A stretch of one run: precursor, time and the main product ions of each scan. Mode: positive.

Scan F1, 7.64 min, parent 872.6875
| m/z | rel. int. |
|---|---|
| 872.6754 | 230 |
| 814.6299 | 999 |
| 184.0735 | 113 |

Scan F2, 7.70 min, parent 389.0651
| m/z | rel. int. |
|---|---|
| 389.0641 | 62 |
| 371.0535 | 216 |
| 195.0363 | 999 |
| 152.9892 | 21 |
| 134.9793 | 39 |
| 116.9684 | 282 |

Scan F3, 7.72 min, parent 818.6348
| m/z | rel. int. |
|---|---|
| 818.6328 | 917 |
| 760.5851 | 999 |
| 759.5431 | 56 |
| 633.5858 | 23 |
| 184.0732 | 173 |

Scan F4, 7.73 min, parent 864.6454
| m/z | rel. int. |
|---|---|
| 864.6423 | 999 |
| 861.8804 | 14 |
| 806.6471 | 22 |
| 806.5725 | 114 |
| 184.0727 | 105 |

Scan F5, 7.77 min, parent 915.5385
| m/z | rel. int. |
|---|---|
| 915.5270 | 54 |
| 857.6783 | 26 |
| 857.6462 | 34 |
| 857.6251 | 46 |
| 857.4702 | 67 |
| 835.6489 | 23 |
| 721.5829 | 37 |
| 721.5053 | 999 |
| 253.0901 | 327 |
| 195.0341 | 91 |
| 59.0616 | 38 |

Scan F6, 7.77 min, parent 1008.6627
| m/z | rel. int. |
|---|---|
| 814.6841 | 999 |
| 813.6801 | 123 |
| 184.0728 | 130 |

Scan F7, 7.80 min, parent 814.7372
| m/z | rel. int. |
|---|---|
| 812.0687 | 88 |
| 796.6777 | 144 |
| 185.0762 | 338 |
| 184.0731 | 999 |
| 124.9998 | 47 |
| 86.0976 | 21 |

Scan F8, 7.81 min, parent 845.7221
| m/z | rel. int. |
|---|---|
| 845.7193 | 129 |
| 787.6658 | 999 |
| 184.0733 | 198 |

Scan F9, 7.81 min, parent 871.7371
| m/z | rel. int. |
|---|---|
| 871.7355 | 131 |
| 813.6816 | 999 |
| 184.0733 | 189 |

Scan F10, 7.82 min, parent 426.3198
| m/z | rel. int. |
|---|---|
| 426.3230 | 999 |
| 417.8245 | 5 |
| 417.3145 | 157 |
| 405.8284 | 8 |
| 404.3215 | 22 |
| 396.7840 | 8 |
| 307.2068 | 18 |
| 285.6889 | 16 |
| 285.1880 | 7 |
| 264.2699 | 144 |
| 240.0315 | 29 |
| 222.0218 | 55 |
| 184.0819 | 10 |
| 180.9613 | 23 |
| 162.9476 | 118 |
| 136.9308 | 14 |
| 118.9179 | 33 |
| 86.0963 | 17 |

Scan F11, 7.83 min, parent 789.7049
| m/z | rel. int. |
|---|---|
| 787.1331 | 29 |
| 771.6642 | 69 |
| 186.0783 | 119 |
| 185.0768 | 320 |
| 184.0739 | 999 |
| 124.9999 | 26 |

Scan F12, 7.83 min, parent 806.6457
| m/z | rel. int. |
|---|---|
| 777.1093 | 40 |
| 748.6196 | 999 |
| 665.5859 | 83 |
| 604.5992 | 37 |
| 586.5913 | 28 |
| 389.3028 | 28 |
| 184.0738 | 200 |

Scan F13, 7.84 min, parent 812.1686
| m/z | rel. int. |
|---|---|
| 810.6517 | 738 |
| 809.6456 | 999 |
| 788.6713 | 558 |
| 787.6683 | 642 |
| 777.5956 | 149 |
| 776.5904 | 194 |
| 753.5727 | 40 |
| 752.5860 | 112 |
| 751.5738 | 171 |
| 750.5712 | 331 |
| 653.5981 | 42 |
| 652.6075 | 150 |
| 628.5910 | 103 |
| 627.5888 | 141 |
| 626.5816 | 217 |
| 586.5944 | 40 |
| 185.0769 | 48 |
| 184.0735 | 842 |

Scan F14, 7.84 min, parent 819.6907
| m/z | rel. int. |
|---|---|
| 790.6236 | 25 |
| 790.1120 | 125 |
| 761.5864 | 999 |
| 760.5964 | 161 |
| 636.6259 | 46 |
| 630.6395 | 24 |
| 630.6173 | 54 |
| 612.6028 | 27 |
| 604.6016 | 75 |
| 586.5895 | 59 |
| 364.3630 | 23 |
| 185.0775 | 34 |
| 184.0728 | 463 |

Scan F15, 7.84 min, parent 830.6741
| m/z | rel. int. |
|---|---|
| 830.6624 | 533 |
| 825.6448 | 22 |
| 772.6194 | 999 |
| 446.3437 | 26 |
| 385.2767 | 46 |
| 184.0738 | 137 |

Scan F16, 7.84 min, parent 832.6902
| m/z | rel. int. |
|---|---|
| 774.6377 | 999 |
| 184.0732 | 145 |

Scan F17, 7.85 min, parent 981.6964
| m/z | rel. int. |
|---|---|
| 981.6954 | 217 |
| 787.6686 | 999 |
| 184.0734 | 141 |

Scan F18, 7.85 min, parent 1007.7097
| m/z | rel. int. |
|---|---|
| 1007.7159 | 209 |
| 813.6844 | 999 |
| 184.0739 | 122 |

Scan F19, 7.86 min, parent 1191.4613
| m/z | rel. int. |
|---|---|
| 1191.4474 | 387 |
| 836.6733 | 56 |
| 835.6570 | 169 |
| 814.6833 | 162 |
| 813.6937 | 223 |
| 813.6550 | 93 |
| 810.6672 | 167 |
| 809.6541 | 906 |
| 809.6002 | 102 |
| 807.6215 | 55 |
| 793.1635 | 55 |
| 788.6771 | 310 |
| 787.6721 | 999 |
| 786.5959 | 123 |
| 785.6332 | 55 |
| 750.5700 | 53 |
| 626.5856 | 183 |
| 184.0742 | 225 |

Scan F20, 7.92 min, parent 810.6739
| m/z | rel. int. |
|---|---|
| 792.6710 | 999 |
| 751.5803 | 281 |
| 750.5762 | 26 |
| 648.6288 | 64 |
| 630.6174 | 490 |
| 627.5861 | 145 |
| 614.6237 | 27 |
| 612.6059 | 145 |
| 600.6097 | 20 |
| 282.2798 | 28 |
| 264.2686 | 253 |
| 184.0733 | 89 |

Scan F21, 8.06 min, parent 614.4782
| m/z | rel. int. |
|---|---|
| 597.5337 | 88 |
| 579.5247 | 999 |
| 578.5211 | 50 |
| 577.5168 | 27 |
| 341.2963 | 210 |
| 340.2934 | 292 |
| 339.2898 | 133 |
| 315.2806 | 176 |
| 314.2777 | 275 |
| 313.2741 | 152 |

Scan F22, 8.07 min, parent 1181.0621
| m/z | rel. int. |
|---|---|
| 1181.0647 | 205 |
| 612.5562 | 999 |
| 595.5294 | 118 |
| 586.5395 | 215 |
| 577.5186 | 758 |
| 569.5128 | 57 |
| 551.5043 | 716 |
| 339.2899 | 221 |
| 313.2745 | 274 |

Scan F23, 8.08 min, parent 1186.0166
| m/z | rel. int. |
|---|---|
| 1186.0193 | 364 |
| 617.5115 | 999 |
| 591.4956 | 415 |

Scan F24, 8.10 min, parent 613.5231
| m/z | rel. int. |
|---|---|
| 596.5320 | 76 |
| 578.5211 | 999 |
| 577.5210 | 26 |
| 340.2934 | 326 |
| 339.2897 | 259 |
| 314.2778 | 290 |
| 313.2742 | 288 |

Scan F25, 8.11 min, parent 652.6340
| m/z | rel. int. |
|---|---|
| 652.6340 | 999 |
| 635.4198 | 5 |
| 634.6427 | 11 |
| 634.6107 | 11 |
| 617.5631 | 16 |
| 617.5203 | 22 |
| 603.5579 | 16 |
| 603.5327 | 58 |
| 594.5216 | 5 |
| 576.5621 | 122 |
| 409.3312 | 18 |
| 355.2832 | 37 |
| 339.3151 | 12 |
| 339.2907 | 112 |
| 247.2343 | 10 |
| 149.1293 | 8 |
| 59.0629 | 121 |

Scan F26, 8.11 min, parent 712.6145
| m/z | rel. int. |
|---|---|
| 695.6353 | 101 |
| 695.6127 | 36 |
| 677.6085 | 999 |
| 654.5001 | 28 |
| 565.5125 | 58 |
| 523.4583 | 31 |
| 453.3630 | 70 |
| 439.3599 | 49 |
| 439.3376 | 99 |
| 411.3471 | 165 |
| 397.3680 | 22 |
| 355.3191 | 41 |
| 341.3030 | 126 |
| 337.3046 | 20 |

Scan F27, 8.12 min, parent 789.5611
| m/z | rel. int. |
|---|---|
| 789.5691 | 102 |
| 771.6740 | 27 |
| 195.0366 | 352 |
| 186.0779 | 37 |
| 185.0769 | 110 |
| 184.0736 | 999 |
| 116.9683 | 20 |

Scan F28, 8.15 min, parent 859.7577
| m/z | rel. int. |
|---|---|
| 801.6814 | 999 |
| 184.0733 | 172 |

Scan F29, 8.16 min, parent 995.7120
| m/z | rel. int. |
|---|---|
| 995.7059 | 239 |
| 801.6836 | 999 |
| 184.0734 | 135 |

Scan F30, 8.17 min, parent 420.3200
| m/z | rel. int. |
|---|---|
| 420.3230 | 999 |
| 411.8157 | 29 |
| 411.3147 | 252 |
| 376.3980 | 25 |
| 362.3793 | 28 |
| 325.0430 | 42 |
| 308.2159 | 31 |
| 295.1969 | 20 |
| 264.2720 | 86 |
| 250.2535 | 31 |
| 240.0263 | 18 |
| 222.0222 | 71 |
| 184.0714 | 32 |
| 180.9513 | 39 |
| 162.9452 | 225 |
| 149.0253 | 32 |
| 118.9193 | 21 |
| 86.0981 | 27 |

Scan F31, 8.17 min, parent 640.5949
| m/z | rel. int. |
|---|---|
| 623.5544 | 56 |
| 605.5403 | 999 |
| 604.5339 | 30 |
| 603.5347 | 25 |
| 343.3113 | 21 |
| 342.3086 | 30 |
| 341.2957 | 182 |
| 340.2922 | 258 |
| 339.2894 | 135 |
| 338.2769 | 24 |

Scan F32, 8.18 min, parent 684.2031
| m/z | rel. int. |
|---|---|
| 684.2008 | 999 |
| 563.0955 | 9 |
| 489.0541 | 17 |
| 445.1213 | 11 |
| 429.0886 | 278 |
| 415.0286 | 9 |
| 400.9849 | 28 |
| 359.0265 | 23 |
| 355.0707 | 112 |
| 341.0165 | 193 |
| 295.1033 | 14 |
| 281.0492 | 30 |
| 266.9990 | 24 |
| 225.0395 | 8 |
| 221.0835 | 46 |
| 207.0327 | 21 |
| 147.0676 | 11 |
| 73.0486 | 9 |

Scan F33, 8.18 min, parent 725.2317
| m/z | rel. int. |
|---|---|
| 725.2299 | 999 |
| 666.4866 | 34 |
| 665.0165 | 27 |
| 643.5377 | 62 |
| 643.5125 | 105 |
| 621.0525 | 89 |
| 621.0344 | 25 |
| 621.0198 | 6 |
| 603.0416 | 67 |
| 603.0129 | 28 |
| 427.0243 | 22 |
| 195.0360 | 11 |
| 59.0626 | 156 |

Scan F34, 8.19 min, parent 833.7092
| m/z | rel. int. |
|---|---|
| 833.7055 | 999 |
| 824.6596 | 5 |
| 823.6644 | 6 |
| 801.6876 | 8 |
| 775.6585 | 9 |
| 775.6328 | 30 |
| 774.5851 | 10 |
| 774.5131 | 8 |
| 764.5945 | 12 |
| 671.6639 | 43 |
| 670.6556 | 13 |
| 669.6569 | 13 |
| 653.6587 | 18 |
| 651.6564 | 7 |
| 650.5814 | 9 |
| 640.6030 | 12 |
| 184.0733 | 190 |

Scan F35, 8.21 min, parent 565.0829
| m/z | rel. int. |
|---|---|
| 565.0808 | 99 |
| 371.0535 | 999 |
| 353.0451 | 34 |
| 329.0077 | 92 |
| 310.9961 | 31 |
| 268.9482 | 27 |
| 195.0344 | 284 |
| 116.9678 | 27 |

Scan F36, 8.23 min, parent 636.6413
| m/z | rel. int. |
|---|---|
| 636.6389 | 999 |
| 619.5373 | 59 |
| 618.6393 | 78 |
| 618.6132 | 159 |
| 618.5912 | 29 |
| 601.5186 | 515 |
| 600.5952 | 48 |
| 339.2869 | 171 |
| 337.2698 | 201 |
| 313.2732 | 28 |
| 282.2764 | 26 |
| 264.2700 | 58 |
| 262.2659 | 45 |
| 59.0626 | 113 |

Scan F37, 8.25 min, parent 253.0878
| m/z | rel. int. |
|---|---|
| 253.0913 | 96 |
| 195.0373 | 999 |
| 152.9898 | 22 |
| 134.9786 | 60 |
| 116.9688 | 708 |
| 114.9537 | 26 |
| 88.9374 | 28 |
| 59.0633 | 437 |

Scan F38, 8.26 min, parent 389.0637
| m/z | rel. int. |
|---|---|
| 389.0652 | 72 |
| 371.0547 | 195 |
| 195.0363 | 999 |
| 134.9783 | 38 |
| 116.9681 | 272 |

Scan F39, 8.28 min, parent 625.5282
| m/z | rel. int. |
|---|---|
| 625.5292 | 999 |
| 590.5141 | 133 |
| 431.3736 | 30 |
| 431.1052 | 38 |
| 389.3497 | 22 |
| 389.1840 | 29 |
| 370.9377 | 14 |
| 341.3008 | 13 |
| 313.2809 | 19 |
| 296.1102 | 92 |
| 282.0530 | 18 |
| 237.0820 | 168 |
| 222.0822 | 63 |
| 221.0803 | 47 |
| 217.0191 | 11 |
| 195.0366 | 71 |
| 116.9674 | 13 |
| 59.0640 | 165 |

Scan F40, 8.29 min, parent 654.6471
| m/z | rel. int. |
|---|---|
| 654.6511 | 999 |
| 652.5513 | 7 |
| 637.3106 | 106 |
| 637.2913 | 41 |
| 636.6135 | 56 |
| 619.5441 | 22 |
| 596.6013 | 44 |
| 596.5789 | 20 |
| 581.2319 | 20 |
| 59.0628 | 311 |

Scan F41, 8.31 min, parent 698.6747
| m/z | rel. int. |
|---|---|
| 698.6766 | 999 |
| 681.5916 | 18 |
| 681.5490 | 44 |
| 681.5106 | 44 |
| 681.4572 | 9 |
| 663.5837 | 61 |
| 640.6132 | 40 |
| 622.6241 | 68 |
| 583.5471 | 33 |
| 583.5300 | 25 |
| 565.5117 | 32 |
| 551.5023 | 13 |
| 439.3473 | 14 |
| 425.3392 | 49 |
| 369.3602 | 56 |
| 369.3419 | 43 |
| 282.2812 | 28 |
| 59.0628 | 142 |

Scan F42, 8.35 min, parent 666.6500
| m/z | rel. int. |
|---|---|
| 666.6468 | 999 |
| 648.6733 | 7 |
| 648.6348 | 220 |
| 648.5795 | 11 |
| 631.5562 | 155 |
| 630.6066 | 21 |
| 524.9805 | 10 |
| 369.3601 | 10 |
| 369.3383 | 76 |
| 339.2863 | 8 |
| 337.2715 | 38 |
| 318.2976 | 20 |
| 311.2928 | 26 |
| 300.2964 | 19 |
| 300.2837 | 12 |
| 282.2783 | 26 |
| 264.2658 | 20 |
| 59.0627 | 64 |

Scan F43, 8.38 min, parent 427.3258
| m/z | rel. int. |
|---|---|
| 427.3296 | 999 |
| 418.8202 | 22 |
| 418.3237 | 214 |
| 406.3347 | 13 |
| 376.3998 | 16 |
| 322.2087 | 9 |
| 308.2205 | 9 |
| 295.2039 | 24 |
| 264.2695 | 113 |
| 240.0300 | 24 |
| 232.9885 | 23 |
| 222.0200 | 44 |
| 184.0726 | 17 |
| 180.9574 | 19 |
| 162.9464 | 124 |
| 136.9311 | 9 |
| 118.9189 | 9 |
| 86.0986 | 18 |

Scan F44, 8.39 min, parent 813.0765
| m/z | rel. int. |
|---|---|
| 795.6873 | 104 |
| 794.6867 | 999 |
| 650.6439 | 61 |
| 633.6363 | 41 |
| 632.6341 | 496 |
| 616.6398 | 28 |
| 614.6226 | 140 |
| 602.6245 | 22 |
| 282.2792 | 34 |
| 264.2690 | 286 |
| 252.2679 | 21 |
| 184.0728 | 34 |

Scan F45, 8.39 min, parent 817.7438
| m/z | rel. int. |
|---|---|
| 815.0801 | 44 |
| 799.6943 | 85 |
| 759.5737 | 71 |
| 186.0779 | 122 |
| 185.0765 | 347 |
| 184.0735 | 999 |
| 124.9996 | 26 |

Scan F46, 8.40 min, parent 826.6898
| m/z | rel. int. |
|---|---|
| 816.7018 | 56 |
| 815.7014 | 999 |
| 778.6083 | 311 |
| 768.5931 | 27 |
| 654.6160 | 133 |
| 184.0732 | 418 |

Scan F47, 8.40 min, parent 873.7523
| m/z | rel. int. |
|---|---|
| 873.7547 | 119 |
| 815.6995 | 999 |
| 184.0736 | 171 |

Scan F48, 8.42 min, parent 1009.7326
| m/z | rel. int. |
|---|---|
| 1009.7302 | 210 |
| 815.7013 | 999 |
| 184.0733 | 123 |

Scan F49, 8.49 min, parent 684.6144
| m/z | rel. int. |
|---|---|
| 666.6376 | 999 |
| 649.5843 | 57 |
| 648.6251 | 555 |
| 630.6123 | 35 |
| 537.4861 | 29 |
| 430.0885 | 48 |
| 429.0894 | 41 |
| 422.3951 | 71 |
| 384.3812 | 28 |
| 368.3801 | 43 |
| 334.2928 | 80 |
| 316.2824 | 46 |
| 298.2816 | 46 |
| 282.2774 | 100 |
| 281.2478 | 31 |
| 280.2638 | 48 |
| 264.2696 | 30 |
| 88.0769 | 585 |

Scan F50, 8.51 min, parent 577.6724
| m/z | rel. int. |
|---|---|
| 239.2387 | 999 |

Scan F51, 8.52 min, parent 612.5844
| m/z | rel. int. |
|---|---|
| 595.5243 | 122 |
| 579.5198 | 29 |
| 577.5191 | 999 |
| 339.2907 | 500 |
| 313.2773 | 518 |
| 264.2702 | 177 |
| 257.2529 | 39 |
| 247.2430 | 27 |
| 239.2376 | 49 |

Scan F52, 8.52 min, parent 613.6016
| m/z | rel. int. |
|---|---|
| 597.5358 | 22 |
| 596.4357 | 22 |
| 579.5363 | 999 |
| 578.5244 | 596 |
| 555.5500 | 31 |
| 341.3081 | 105 |
| 340.2963 | 133 |
| 339.3005 | 140 |
| 339.2764 | 24 |
| 314.2981 | 35 |
| 314.2793 | 146 |
| 313.2750 | 251 |
| 265.2728 | 89 |
| 264.2690 | 119 |
| 258.2434 | 28 |
| 195.0358 | 71 |

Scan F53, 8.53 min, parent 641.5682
| m/z | rel. int. |
|---|---|
| 624.5621 | 39 |
| 606.5541 | 999 |
| 605.5518 | 21 |
| 342.3090 | 113 |
| 341.3052 | 96 |
| 340.2929 | 104 |
| 339.2900 | 87 |

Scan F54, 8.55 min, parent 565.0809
| m/z | rel. int. |
|---|---|
| 565.0844 | 97 |
| 371.0559 | 999 |
| 353.0443 | 29 |
| 329.0096 | 114 |
| 310.9990 | 40 |
| 268.9496 | 22 |
| 195.0363 | 246 |
| 116.9690 | 28 |

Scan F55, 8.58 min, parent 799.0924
| m/z | rel. int. |
|---|---|
| 605.0764 | 305 |
| 587.0635 | 65 |
| 411.0475 | 999 |
| 393.0400 | 24 |
| 217.0184 | 580 |
| 184.0738 | 36 |
| 59.0631 | 56 |

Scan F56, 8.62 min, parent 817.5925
| m/z | rel. int. |
|---|---|
| 817.5865 | 107 |
| 815.0727 | 24 |
| 799.6965 | 34 |
| 759.5720 | 62 |
| 195.0361 | 430 |
| 186.0780 | 51 |
| 185.0767 | 164 |
| 184.0733 | 999 |

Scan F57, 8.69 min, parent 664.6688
| m/z | rel. int. |
|---|---|
| 664.6688 | 999 |
| 647.5408 | 24 |
| 646.6391 | 124 |
| 646.5489 | 5 |
| 644.6454 | 6 |
| 629.5616 | 7 |
| 629.5320 | 26 |
| 628.6351 | 5 |
| 606.6282 | 15 |
| 496.2636 | 8 |
| 440.2079 | 5 |
| 411.0526 | 6 |
| 339.2838 | 5 |
| 296.3024 | 8 |
| 280.2889 | 13 |
| 279.2877 | 21 |
| 278.2859 | 18 |
| 59.0626 | 117 |

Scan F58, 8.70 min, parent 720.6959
| m/z | rel. int. |
|---|---|
| 720.6971 | 999 |
| 718.3091 | 7 |
| 703.6439 | 7 |
| 644.6258 | 31 |
| 635.5573 | 19 |
| 635.4832 | 6 |
| 605.5433 | 21 |
| 579.5338 | 266 |
| 369.3547 | 7 |
| 278.2858 | 9 |
| 253.2520 | 10 |
| 184.0720 | 43 |
| 59.0633 | 100 |

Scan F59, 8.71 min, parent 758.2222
| m/z | rel. int. |
|---|---|
| 758.2221 | 999 |
| 613.9010 | 6 |
| 563.0732 | 10 |
| 503.1101 | 125 |
| 429.0894 | 103 |
| 415.0381 | 51 |
| 359.0212 | 5 |
| 355.0692 | 38 |
| 341.0175 | 63 |
| 326.9608 | 11 |
| 299.0662 | 19 |
| 281.0520 | 140 |
| 221.0860 | 30 |
| 207.0326 | 14 |
| 184.0739 | 225 |
| 147.0652 | 17 |

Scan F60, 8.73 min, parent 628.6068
| m/z | rel. int. |
|---|---|
| 611.5626 | 22 |
| 593.5515 | 999 |
| 341.3062 | 118 |
| 327.2907 | 104 |

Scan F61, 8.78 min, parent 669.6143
| m/z | rel. int. |
|---|---|
| 651.6486 | 999 |
| 633.6381 | 146 |
| 319.3045 | 65 |
| 318.3046 | 21 |
| 301.2863 | 51 |
| 300.2966 | 46 |
| 300.2788 | 37 |
| 282.2843 | 65 |
| 265.2606 | 50 |
| 59.0627 | 155 |

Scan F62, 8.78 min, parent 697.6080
| m/z | rel. int. |
|---|---|
| 697.6057 | 999 |
| 680.5724 | 141 |
| 636.6305 | 23 |
| 618.6302 | 23 |
| 582.5447 | 87 |
| 580.5356 | 37 |
| 395.3134 | 30 |
| 370.3566 | 601 |
| 369.3494 | 323 |
| 312.2234 | 51 |
| 311.2229 | 27 |
| 311.2137 | 31 |
| 293.2145 | 86 |
| 288.2861 | 21 |
| 243.2091 | 24 |
| 161.1294 | 31 |
| 149.1326 | 22 |
| 59.0629 | 155 |

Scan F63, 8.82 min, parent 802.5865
| m/z | rel. int. |
|---|---|
| 802.5953 | 127 |
| 800.0829 | 37 |
| 785.5966 | 28 |
| 785.5638 | 171 |
| 784.6870 | 28 |
| 784.6553 | 39 |
| 767.5538 | 62 |
| 749.4675 | 29 |
| 742.5693 | 29 |
| 483.3848 | 250 |
| 427.2508 | 999 |
| 359.3145 | 797 |
| 341.3058 | 572 |
| 285.2797 | 39 |
| 267.2714 | 84 |
| 185.0759 | 46 |
| 184.0722 | 644 |
| 179.0001 | 31 |

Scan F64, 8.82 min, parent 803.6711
| m/z | rel. int. |
|---|---|
| 803.6799 | 999 |
| 786.5632 | 102 |
| 785.6922 | 12 |
| 750.4703 | 12 |
| 662.6626 | 14 |
| 484.3897 | 73 |
| 483.3869 | 75 |
| 428.2531 | 325 |
| 427.2514 | 238 |
| 360.3202 | 154 |
| 359.3138 | 282 |
| 342.3084 | 100 |
| 341.3049 | 184 |
| 285.2774 | 13 |
| 268.2721 | 17 |
| 267.2681 | 38 |
| 185.0762 | 37 |
| 184.0731 | 171 |

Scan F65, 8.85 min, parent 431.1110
| m/z | rel. int. |
|---|---|
| 431.1135 | 110 |
| 237.0818 | 999 |
| 195.0351 | 717 |
| 134.9784 | 35 |
| 116.9683 | 193 |

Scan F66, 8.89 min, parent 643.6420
| m/z | rel. int. |
|---|---|
| 626.5776 | 70 |
| 610.1846 | 57 |
| 609.6046 | 23 |
| 608.5655 | 999 |
| 607.5640 | 77 |
| 606.6187 | 34 |
| 342.3076 | 586 |
| 341.3038 | 568 |
| 268.2715 | 27 |
| 267.2684 | 31 |

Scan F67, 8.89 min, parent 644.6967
| m/z | rel. int. |
|---|---|
| 627.5826 | 51 |
| 609.5701 | 999 |
| 608.5694 | 56 |
| 607.5674 | 60 |
| 343.3121 | 283 |
| 342.3089 | 394 |
| 341.3058 | 212 |

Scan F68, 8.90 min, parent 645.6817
| m/z | rel. int. |
|---|---|
| 628.5845 | 29 |
| 610.5750 | 999 |
| 609.5715 | 50 |
| 608.5679 | 71 |
| 344.3137 | 88 |
| 343.3119 | 176 |
| 342.3091 | 143 |
| 341.3052 | 56 |

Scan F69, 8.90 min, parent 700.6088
| m/z | rel. int. |
|---|---|
| 700.6150 | 506 |
| 683.6088 | 40 |
| 683.5018 | 20 |
| 665.6076 | 304 |
| 664.5327 | 35 |
| 642.6064 | 39 |
| 609.5717 | 101 |
| 608.5669 | 48 |
| 607.5638 | 999 |
| 602.5170 | 33 |
| 399.3392 | 39 |
| 370.3536 | 60 |
| 369.3625 | 22 |
| 369.3438 | 35 |
| 342.3072 | 37 |
| 341.3056 | 336 |
| 325.3121 | 129 |

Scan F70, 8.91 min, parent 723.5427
| m/z | rel. int. |
|---|---|
| 723.5427 | 999 |
| 706.4972 | 44 |
| 663.5215 | 432 |
| 603.4995 | 13 |
| 397.2599 | 25 |
| 379.2509 | 37 |
| 341.2352 | 57 |
| 323.2258 | 277 |

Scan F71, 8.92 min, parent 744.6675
| m/z | rel. int. |
|---|---|
| 744.6776 | 159 |
| 744.6572 | 173 |
| 727.6351 | 79 |
| 727.5682 | 403 |
| 727.5253 | 62 |
| 709.6312 | 999 |
| 709.5640 | 88 |
| 635.5963 | 122 |
| 608.5685 | 134 |
| 607.5615 | 86 |
| 603.5350 | 67 |
| 443.3785 | 66 |
| 415.3371 | 105 |
| 369.3364 | 93 |
| 341.3057 | 97 |
| 308.2859 | 39 |
| 197.0813 | 372 |
| 184.0733 | 205 |

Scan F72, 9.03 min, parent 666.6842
| m/z | rel. int. |
|---|---|
| 666.6844 | 999 |
| 649.5912 | 33 |
| 649.3718 | 13 |
| 649.3053 | 20 |
| 648.6596 | 198 |
| 631.5753 | 15 |
| 630.6315 | 31 |
| 608.6238 | 23 |
| 607.5519 | 19 |
| 369.3473 | 77 |
| 368.3847 | 20 |
| 282.2809 | 39 |
| 280.2945 | 26 |
| 278.2833 | 39 |
| 265.2715 | 15 |
| 264.2690 | 140 |
| 252.2634 | 18 |
| 59.0627 | 122 |

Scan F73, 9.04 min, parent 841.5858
| m/z | rel. int. |
|---|---|
| 841.5811 | 999 |
| 783.5769 | 33 |
| 647.5569 | 964 |
| 217.0170 | 582 |
| 184.0721 | 38 |

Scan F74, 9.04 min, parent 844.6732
| m/z | rel. int. |
|---|---|
| 786.5947 | 228 |
| 632.6324 | 60 |
| 195.0358 | 999 |
| 185.0742 | 34 |
| 184.0735 | 368 |
| 116.9678 | 58 |

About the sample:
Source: Homo sapiens
Method: positive mode QTOF
Material: fasted plasma
Clinical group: healthy control
Study: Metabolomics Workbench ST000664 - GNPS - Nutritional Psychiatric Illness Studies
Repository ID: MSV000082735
